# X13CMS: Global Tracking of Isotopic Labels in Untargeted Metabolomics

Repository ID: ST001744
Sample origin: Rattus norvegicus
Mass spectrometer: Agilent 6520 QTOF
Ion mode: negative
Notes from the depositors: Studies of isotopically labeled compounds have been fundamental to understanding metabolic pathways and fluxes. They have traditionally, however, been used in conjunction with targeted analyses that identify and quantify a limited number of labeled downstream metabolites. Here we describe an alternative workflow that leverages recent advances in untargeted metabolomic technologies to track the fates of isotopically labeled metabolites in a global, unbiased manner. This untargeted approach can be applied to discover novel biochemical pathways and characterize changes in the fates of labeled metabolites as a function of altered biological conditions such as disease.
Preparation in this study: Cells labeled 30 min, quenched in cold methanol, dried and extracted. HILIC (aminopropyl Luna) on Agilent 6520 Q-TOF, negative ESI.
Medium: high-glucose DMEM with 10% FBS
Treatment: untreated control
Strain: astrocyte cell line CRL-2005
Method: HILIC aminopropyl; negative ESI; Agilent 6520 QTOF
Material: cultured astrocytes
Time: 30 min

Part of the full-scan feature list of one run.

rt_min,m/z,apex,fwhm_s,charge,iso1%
19.37,310.069,2.8e3,81,-,-
19.37,753.775,2.4e3,19,-,-
19.37,693.812,2.4e3,50,-,-
19.39,740.807,2.5e3,38,-,-
19.39,715.016,2.2e3,14,-,-
19.40,622.887,2.9e3,38,-,-
19.40,730.932,2.4e3,24,-,-
19.40,307.012,2.4e3,16,-,-
19.40,413.050,2.2e3,35,-,-
19.43,508.984,4.5e3,74,-,-
19.43,706.891,2.9e3,55,-,-
19.46,234.885,5.5e3,179,-,-
19.46,566.940,3.9e3,73,-,-
19.46,684.859,2.1e3,63,-,-
19.53,564.937,3.9e3,57,-,-
19.53,518.850,3.3e3,74,-,-
19.53,658.802,2.4e3,24,-,-
19.54,542.896,3.9e3,76,-,-
19.54,624.894,3.4e3,71,-,-
19.56,877.500,2.5e3,29,-,-
19.56,632.730,2.3e3,13,-,-
19.57,600.851,3.0e3,69,-,-
19.57,682.847,2.8e3,58,-,-
19.57,742.811,2.5e3,25,-,-
19.59,290.847,5.6e3,159,-,-
19.59,540.889,3.5e3,38,-,-
19.61,506.982,6.4e3,82,-,-
19.61,462.895,2.3e3,68,-,-
19.61,598.834,2.2e3,41,-,-
19.61,764.840,2.2e3,34,-,-
19.62,458.882,3.1e3,17,-,-
19.62,791.496,2.4e3,9,-,-
19.62,307.010,2.4e3,27,-,-
19.62,432.805,2.2e3,38,-,-
19.65,131.982,5.2e3,12,-,-
19.65,576.804,2.9e3,68,-,-
19.65,783.685,2.4e3,14,-,-
19.67,119.036,6.1e3,99,-,-
19.67,404.936,2.4e3,60,-,-
19.67,634.755,2.3e3,29,-,-
